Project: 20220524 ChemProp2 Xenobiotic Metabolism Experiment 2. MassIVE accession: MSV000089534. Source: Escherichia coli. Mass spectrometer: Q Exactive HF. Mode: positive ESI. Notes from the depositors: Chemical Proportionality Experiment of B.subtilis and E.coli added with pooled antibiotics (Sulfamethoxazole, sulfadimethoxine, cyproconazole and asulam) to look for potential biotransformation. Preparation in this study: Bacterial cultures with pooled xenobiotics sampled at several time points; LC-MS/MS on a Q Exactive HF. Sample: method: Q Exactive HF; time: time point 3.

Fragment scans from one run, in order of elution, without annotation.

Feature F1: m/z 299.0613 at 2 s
# SMALL
71.9617,73.0471,93.0546,160.9053,194.8756,227.0396
# MEDIUM
91.0576,268.9973,283.0519,299.0620
# LARGE
285.0282

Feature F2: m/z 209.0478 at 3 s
# MEDIUM
167.0543,177.1306,207.0341
# LARGE
125.0821,209.0463

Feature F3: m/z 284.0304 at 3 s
# SMALL
80.9499,241.7875
# MEDIUM
73.0472,91.0577,224.7982,224.8217,267.9978
# LARGE
269.9730

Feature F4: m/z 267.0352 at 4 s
# SMALL
61.0111,77.0085,130.0138
# MEDIUM
227.0226,229.0013,252.9830,265.0193,267.0316
# LARGE
73.0474,91.0578

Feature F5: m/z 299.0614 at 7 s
# SMALL
125.1600,167.0207,168.0907
# MEDIUM
73.0472,91.0576,224.8160,268.9962,283.0508,299.0610
# LARGE
285.0277

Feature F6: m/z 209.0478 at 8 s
# MEDIUM
167.0553,207.0329
# LARGE
125.0826,209.0476

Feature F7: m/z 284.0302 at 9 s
# MEDIUM
73.0475,74.0467,91.0576,92.0571,93.0546,197.9293,222.9974,267.9945,268.0223
# LARGE
269.9767,269.9993

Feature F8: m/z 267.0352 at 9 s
# SMALL
110.0363,158.0190,211.0267,225.0429,227.0225,247.0110,267.0316
# MEDIUM
229.0017,252.9833,265.0208
# LARGE
73.0474,91.0578

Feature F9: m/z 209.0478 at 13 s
# MEDIUM
91.0586,167.0913,207.0330
# LARGE
125.0823,209.0480

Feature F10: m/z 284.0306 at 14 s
# MEDIUM
53.9975,73.0472,74.0468,91.0577,93.0548,222.9934,223.0153,228.0393,268.0219
# LARGE
269.9764,269.9992

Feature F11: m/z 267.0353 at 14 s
# SMALL
227.0225,247.0139
# MEDIUM
229.0017,252.9828,265.0195,267.0323
# LARGE
73.0473,91.0578

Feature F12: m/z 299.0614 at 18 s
# SMALL
81.9102,83.0066,103.8642,135.0296,153.2015,225.0407
# MEDIUM
73.0472,91.0575,224.8140,227.0406,268.9949,283.0512,299.0608
# LARGE
285.0273

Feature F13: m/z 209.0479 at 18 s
# MEDIUM
53.9226,91.0580
# LARGE
125.0824,209.0475

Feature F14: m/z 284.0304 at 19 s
# MEDIUM
73.0474,91.0576,191.7974,224.8110,224.8324,247.9822
# LARGE
269.9768,269.9995

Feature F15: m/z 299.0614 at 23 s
# SMALL
179.9011,227.0410,263.0974
# MEDIUM
73.0473,91.0578,224.8071,224.8307,268.9971
# LARGE
285.0276,299.0617

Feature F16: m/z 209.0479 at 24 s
# MEDIUM
63.0025,179.1861,194.8607,207.0323
# LARGE
125.0821,209.0477

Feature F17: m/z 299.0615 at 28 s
# SMALL
57.9682,62.9322,93.0544,225.0438,227.0390,268.7755,284.0341
# MEDIUM
91.0576,224.8168,268.9966
# LARGE
285.0283,299.0611

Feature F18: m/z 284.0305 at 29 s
# MEDIUM
73.0472,91.0577,93.0542,130.9459,137.0634,224.8276,226.0438,268.9973
# LARGE
269.9777,270.0007

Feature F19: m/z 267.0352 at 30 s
# SMALL
211.0267,240.9459
# MEDIUM
73.0474,227.0229,229.0016,252.9839,265.0207,267.0345
# LARGE
91.0578

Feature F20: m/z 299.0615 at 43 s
# SMALL
52.9195,91.0576,220.1926,245.0808,263.0914,266.9984,281.0518
# MEDIUM
220.2199,283.0300
# LARGE
299.0613

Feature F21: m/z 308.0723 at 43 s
# SMALL
52.9207
# MEDIUM
80.9484,224.8210
# LARGE
308.0718

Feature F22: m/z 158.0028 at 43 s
# SMALL
72.0814,78.9974,113.0600,148.0184
# MEDIUM
97.0079,106.9922
# LARGE
125.0026

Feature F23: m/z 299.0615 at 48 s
# SMALL
67.0845,91.0580,224.8208,265.0171,281.0496
# MEDIUM
283.0294
# LARGE
299.0612

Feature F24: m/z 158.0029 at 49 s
# SMALL
72.0814,78.9976,113.0599
# MEDIUM
97.0080,106.9923
# LARGE
125.0026

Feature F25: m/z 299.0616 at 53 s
# SMALL
57.9216,64.0952,85.9174,91.0578,109.0778,121.0957,128.8270,193.1429,224.8140,237.7653,266.9995,281.0515,285.0271
# MEDIUM
283.0303
# LARGE
299.0616

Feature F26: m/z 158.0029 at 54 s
# SMALL
72.0813,78.9975,113.0600,130.0654
# MEDIUM
97.0080,106.9922
# LARGE
125.0026

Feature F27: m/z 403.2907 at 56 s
# SMALL
73.0560,99.9456,101.9710,183.1630,185.1594,223.0026,303.3199,355.3252
# MEDIUM
218.9555,218.9816
# LARGE
74.0970

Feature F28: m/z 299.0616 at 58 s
# SMALL
76.9122,220.1766,267.0003,274.9520,285.0272
# MEDIUM
283.0289
# LARGE
299.0614

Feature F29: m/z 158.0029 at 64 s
# SMALL
72.0814,78.9976,113.0598
# MEDIUM
97.0080,106.9922,130.0653
# LARGE
125.0026

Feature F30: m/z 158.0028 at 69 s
# SMALL
72.0814,78.9975,113.0597,130.0650,148.0185
# MEDIUM
97.0080,106.9922
# LARGE
125.0026

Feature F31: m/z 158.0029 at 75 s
# SMALL
72.0814,78.9976,113.0599,148.0184
# MEDIUM
97.0080,106.9922
# LARGE
125.0026

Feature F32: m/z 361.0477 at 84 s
# SMALL
69.0726,140.9214,224.8119
# MEDIUM
209.0006,224.8339
# LARGE
333.0520

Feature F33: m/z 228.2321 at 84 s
# SMALL
57.0704,81.9353,99.9165,128.9149,189.8846,209.9713
# MEDIUM
218.0115,218.0382
# LARGE
228.2321

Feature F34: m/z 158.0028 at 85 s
# SMALL
72.0814,78.9976,113.0599,148.0183
# MEDIUM
97.0080,106.9923
# LARGE
125.0027

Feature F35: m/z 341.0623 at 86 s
# MEDIUM
80.9482,91.0578,204.9975,208.9598,224.8356,262.1857,265.0027,272.0037,323.0488
# LARGE
341.0605

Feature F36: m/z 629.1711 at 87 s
# SMALL
74.0592,235.0193,303.3207,323.0541,349.7138,608.6150
# MEDIUM
224.8481,341.0613,369.0561,601.1739
# LARGE
359.0714

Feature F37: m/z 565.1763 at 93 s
# SMALL
70.0655,107.8531,120.8680,224.8340,224.8550,235.0180,320.3995,323.0738,387.0637,519.1649
# MEDIUM
341.0612,369.0565,537.1824
# LARGE
359.0713

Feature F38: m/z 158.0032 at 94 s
# SMALL
72.0814,78.9977,113.0601,148.0184
# MEDIUM
97.0080,106.9923
# LARGE
125.0026

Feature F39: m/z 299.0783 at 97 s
# MEDIUM
102.9706,155.8726,211.0267,224.8356,224.8572,269.0444,271.0966,275.1183,276.1212,281.0518
# LARGE
84.9601,283.0295

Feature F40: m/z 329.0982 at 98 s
# SMALL
98.9837,240.0586,250.0584
# MEDIUM
301.1027
# LARGE
319.1137,329.0978
